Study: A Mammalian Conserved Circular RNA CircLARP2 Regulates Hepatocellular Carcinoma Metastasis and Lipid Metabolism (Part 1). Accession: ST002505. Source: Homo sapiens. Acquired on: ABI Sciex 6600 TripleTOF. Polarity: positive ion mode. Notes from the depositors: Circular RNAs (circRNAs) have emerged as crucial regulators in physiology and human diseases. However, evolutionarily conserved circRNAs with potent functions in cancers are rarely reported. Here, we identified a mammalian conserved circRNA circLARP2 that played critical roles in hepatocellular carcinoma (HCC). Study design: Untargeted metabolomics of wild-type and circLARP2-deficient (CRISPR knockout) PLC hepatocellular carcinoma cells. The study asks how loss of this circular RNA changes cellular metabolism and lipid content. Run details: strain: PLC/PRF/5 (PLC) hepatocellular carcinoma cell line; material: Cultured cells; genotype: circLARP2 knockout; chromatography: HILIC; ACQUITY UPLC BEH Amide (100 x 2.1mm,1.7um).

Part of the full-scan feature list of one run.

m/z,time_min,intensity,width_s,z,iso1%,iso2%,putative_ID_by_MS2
374.359,0.60,3.0e4,4,-,-,-,
330.336,0.62,9.3e5,3,1,16,-,C20H44NO2+
290.268,0.62,8.6e4,4,1,18,-,
346.331,0.62,6.1e4,3,1,22,-,C20H44NO3+
316.321,0.62,5.3e4,3,1,21,-,
302.305,0.63,1.3e6,3,1,16,2,
367.130,0.63,8.2e4,4,1,22,6,
362.324,0.63,3.5e4,4,1,27,-,
274.274,0.64,3.3e6,3,1,13,1,
318.298,0.64,2.0e5,3,1,20,-,
284.329,0.64,3.7e4,3,1,23,-,
703.569,0.65,9.7e4,4,1,44,13,
319.300,0.65,2.7e4,6,-,-,-,
701.559,0.65,2.2e4,4,1,42,-,SM 34:2;O2; C39H77N2O6P [M+H]+
219.173,0.68,2.8e4,7,1,22,-,
246.242,0.71,1.0e5,7,-,-,-,
114.091,0.76,8.7e4,11,1,8,-,
325.246,0.82,3.7e4,3,1,21,-,
134.080,0.83,8.4e4,6,1,6,-,C5H12NO3+
116.070,0.83,6.6e4,6,1,7,1,
74.060,0.83,2.1e4,8,1,5,-,
79.021,0.92,1.2e5,7,1,2,4,
243.085,0.98,2.3e4,10,-,-,-,lumichrome; C12H10N4O2 [M+H]+
243.088,1.00,2.9e4,6,1,27,-,
123.054,1.01,2.7e6,7,1,6,1,
80.049,1.01,8.6e4,8,1,6,-,
78.033,1.01,2.2e4,8,-,-,-,
300.200,1.01,2.0e4,8,-,-,-,C12H26O7 [M+NH4]+
195.121,1.01,2.0e4,10,-,-,-,
356.351,1.08,6.5e4,6,1,26,-,
358.366,1.09,1.7e5,5,1,21,3,C22H48NO2+
120.065,1.10,3.3e4,9,1,5,-,
239.148,1.11,1.2e5,13,1,13,2,
330.336,1.14,6.1e5,5,1,17,2,
316.319,1.16,3.3e4,7,1,29,-,
355.062,1.17,1.5e5,36,1,21,6,
302.304,1.19,9.4e5,5,1,16,2,
283.175,1.22,1.6e5,14,1,18,3,C12H26O7 [M+H]+
288.287,1.22,2.2e4,8,1,24,-,
70.065,1.22,2.2e4,11,1,6,-,
300.200,1.23,5.3e4,14,1,17,3,C12H26O7 [M+NH4]+
130.085,1.25,7.4e4,11,-,-,-,
346.329,1.25,3.1e4,8,1,24,5,
274.274,1.27,2.9e6,7,1,13,2,
318.298,1.32,1.5e5,6,1,19,3,
362.323,1.36,2.3e4,7,1,23,-,
232.168,1.37,2.2e4,91,-,-,-,
246.242,1.38,4.1e5,7,1,13,2,C14H32NO2+
344.226,1.38,9.7e4,15,1,16,4,
327.200,1.38,9.0e4,15,1,15,3,
338.340,1.39,2.5e4,61,-,-,-,
150.054,1.46,3.6e4,14,1,10,-,
218.210,1.47,9.1e4,16,1,14,-,
388.252,1.51,8.6e4,14,1,15,3,
371.226,1.51,3.1e4,18,1,17,4,
250.092,1.61,3.8e4,12,-,-,-,C10H12N5O3+
136.061,1.63,6.9e4,15,1,6,-,
262.237,1.63,3.4e4,20,1,20,-,
298.097,1.65,6.9e5,15,1,10,3,
290.268,1.65,1.0e5,11,1,18,2,
432.278,1.65,5.3e4,18,1,20,4,
134.059,1.72,4.2e4,28,1,9,-,C8H8NO+
171.083,1.72,2.0e4,28,1,15,-,
170.080,1.77,2.8e5,28,-,-,-,pyridoxine; C8H11NO3 [M+H]+
476.304,1.79,3.7e4,11,1,19,6,
152.070,1.81,1.4e5,28,-,-,-,C8H10NO2+
282.278,1.86,2.4e4,6,1,21,-,
202.179,1.88,4.4e4,9,1,12,1,4-Hydroxy-1-(2-hydroxyethyl)-2;2;6;6-tetramethylpiperidine; C11H23NO2 [M+H]+
226.179,1.93,3.2e4,12,1,15,-,C13H24NO2+
520.330,1.93,2.4e4,11,1,24,-,C22H50NO12+
284.331,1.98,2.1e4,5,1,24,-,
758.567,2.07,3.6e4,9,1,43,-,C42H81NO8P+
732.552,2.11,7.4e4,9,1,43,11,
234.203,2.11,6.0e4,7,1,12,-,
167.091,2.12,7.8e4,11,1,7,1,
367.131,2.16,1.8e5,16,-,-,-,
368.134,2.19,3.0e4,19,-,-,-,
389.112,2.22,2.0e4,12,1,20,7,
286.309,2.23,8.3e4,4,1,17,2,
160.042,2.23,4.7e4,10,1,7,4,
335.105,2.23,4.3e4,10,1,18,6,Penicillin G; C16H18N2O4S [M+H]+
176.070,2.23,3.2e4,11,1,11,-,C10H10NO2+
357.087,2.24,3.7e4,9,1,19,5,
258.278,2.28,1.6e5,4,1,14,1,
806.565,2.34,3.8e4,4,1,45,-,
230.247,2.35,4.0e5,4,1,12,1,
808.578,2.35,2.8e4,6,1,48,-,
786.599,2.38,2.1e5,5,1,43,13,
784.581,2.38,3.8e4,5,1,42,-,
744.584,2.38,2.5e4,6,1,47,-,
758.567,2.40,2.0e5,5,1,42,-,
782.565,2.40,4.5e4,8,1,42,-,
760.583,2.41,6.1e5,5,1,43,8,
184.072,2.41,2.2e4,8,1,6,-,
746.574,2.42,4.7e4,6,1,37,12,
718.565,2.42,2.4e4,5,1,48,-,
732.552,2.43,4.7e5,5,1,38,9,
130.158,2.43,1.6e5,4,1,9,-,
730.535,2.43,3.0e4,5,1,50,-,PC 32:2; C40H76NO8P [M+H]+
754.532,2.44,3.0e4,6,1,43,-,
704.521,2.46,4.0e4,4,1,40,-,
202.216,2.46,2.3e4,3,-,-,-,
706.533,2.47,4.7e4,4,1,41,8,
367.131,2.53,3.7e4,7,1,19,-,
335.105,2.56,6.4e4,8,1,15,5,Penicillin G; C16H18N2O4S [M+H]+
160.042,2.56,5.6e4,8,1,7,5,
176.070,2.56,4.1e4,8,1,11,1,C10H10NO2+
357.087,2.58,1.0e5,8,1,14,4,
373.060,2.59,2.6e4,8,1,16,10,
318.299,2.62,2.4e4,3,1,20,-,
113.034,2.66,3.3e4,7,-,-,-,
426.354,2.78,1.1e5,3,1,30,-,C25H48NO4+
725.546,2.78,2.1e4,6,1,36,-,
114.065,2.79,4.9e5,10,1,6,-,C4H8N3O+
227.124,2.80,3.4e4,9,1,14,-,
400.340,2.82,2.2e5,3,1,31,5,C23H46NO4+
268.103,2.83,5.5e6,10,1,10,1,
398.325,2.83,6.7e4,4,1,36,-,
267.275,2.83,2.2e4,12,-,-,-,
136.060,2.87,3.1e5,13,1,7,-,
372.307,2.87,1.6e5,4,1,23,3,
372.310,2.88,1.4e5,5,1,26,4,
398.145,2.88,2.2e4,8,-,-,-,
290.121,2.89,2.2e4,8,1,18,-,
210.133,2.90,2.5e4,15,1,16,-,
152.069,2.90,2.4e4,4,1,10,-,
701.552,2.91,1.3e5,4,1,42,-,
184.072,2.91,5.7e4,5,-,-,-,
703.572,2.92,8.2e5,4,1,42,7,
689.555,2.92,6.5e4,4,1,47,13,
675.539,2.95,1.2e5,4,1,45,10,
344.278,2.96,3.3e4,4,1,23,6,
294.101,2.96,2.3e4,12,-,-,-,
466.325,2.98,3.3e4,3,-,-,-,
506.355,2.98,2.4e4,3,-,-,-,
480.340,3.00,6.8e4,8,1,27,5,
480.343,3.01,6.2e4,6,1,30,6,
164.055,3.03,2.9e4,15,1,11,-,
568.338,3.05,2.0e5,3,1,30,-,
570.350,3.05,6.7e4,3,1,27,10,
544.337,3.07,1.1e5,3,1,29,-,C26H52NNaO7P+
546.352,3.08,3.4e4,5,1,30,26,LPC 20:3; C28H52NO7P [M+H]+
522.354,3.09,1.5e6,3,1,28,17,
520.336,3.11,8.4e4,3,1,26,-,
510.352,3.11,2.4e4,4,1,37,6,
508.336,3.12,4.1e4,4,1,26,-,
496.338,3.13,1.4e6,3,1,24,3,
309.126,3.14,4.8e5,4,1,13,4,
494.323,3.16,5.2e5,3,1,22,-,
217.106,3.17,3.8e4,6,1,13,3,
468.306,3.20,9.1e4,4,1,19,-,LPC 14:0; C22H46NO7P [M+H]+
480.306,3.21,2.3e4,4,1,20,-,
74.095,3.23,1.4e5,3,1,4,-,
238.107,3.25,2.6e4,4,1,12,-,C12H15NO4 [M+H]+
233.095,3.26,2.3e4,7,1,12,7,
627.532,3.29,1.7e5,4,1,38,23,
625.517,3.29,1.1e5,3,1,40,-,
599.500,3.32,3.6e4,3,1,38,-,
601.514,3.33,2.1e4,5,1,38,-,
603.531,3.34,7.0e4,4,1,35,8,
160.075,3.37,6.4e4,3,1,10,-,
575.500,3.37,2.7e4,4,1,36,-,
277.117,3.42,3.6e4,4,1,14,-,
229.028,3.43,2.4e4,4,1,10,-,C8H9N2O4S+
247.106,3.49,5.9e4,5,1,14,2,N-Acetyltryptophan; C13H14N2O3 [M+H]+
201.102,3.49,2.1e4,5,1,13,-,
104.106,3.50,3.3e6,4,1,5,-,
243.181,3.51,2.6e4,3,-,-,-,
219.079,3.59,3.8e4,5,1,10,5,C8H15N2O3S+
137.045,3.60,3.9e5,7,1,5,-,
269.087,3.60,2.2e4,9,1,14,-,
138.073,3.70,3.6e4,3,1,7,-,
189.134,3.73,3.4e4,3,1,7,-,C7H17N4O2+
233.058,3.77,5.2e4,8,1,10,4,
138.073,3.77,2.9e4,3,1,6,-,
332.162,3.82,4.1e4,5,1,18,-,
254.101,3.83,1.7e5,4,1,11,2,
208.096,3.83,1.1e5,4,1,11,-,C11H14NO3+
210.079,3.83,7.0e4,4,1,8,5,
224.091,3.84,1.7e5,4,1,10,1,
178.086,3.84,1.6e5,4,-,-,-,
136.075,3.84,1.5e5,4,1,6,-,C8H10NO+
182.080,3.84,1.3e5,4,1,9,-,Tyrosine; C9H11NO3 [M+H]+
205.063,3.84,5.0e4,4,-,-,-,
165.054,3.84,3.3e4,4,1,11,-,
215.048,3.85,6.9e4,4,1,10,4,
206.080,3.85,4.0e4,4,1,13,-,
169.060,3.85,2.7e4,4,1,8,-,
191.048,3.87,1.0e6,3,1,5,2,C6H11N2O3S+
88.021,3.87,7.6e4,3,-,-,-,C3H6NS+
174.021,3.87,5.6e4,3,1,6,-,
229.004,3.88,4.2e4,4,-,-,-,
232.092,3.88,2.4e4,3,-,-,-,
307.042,3.88,2.0e4,4,1,15,12,
246.169,3.89,3.5e5,5,1,11,1,
273.047,3.91,5.9e4,3,1,9,-,
266.959,3.91,3.7e4,4,1,10,17,
294.938,3.95,7.8e4,4,1,5,16,
422.924,3.95,7.4e4,3,1,9,26,
166.950,3.96,2.6e5,6,1,3,12,
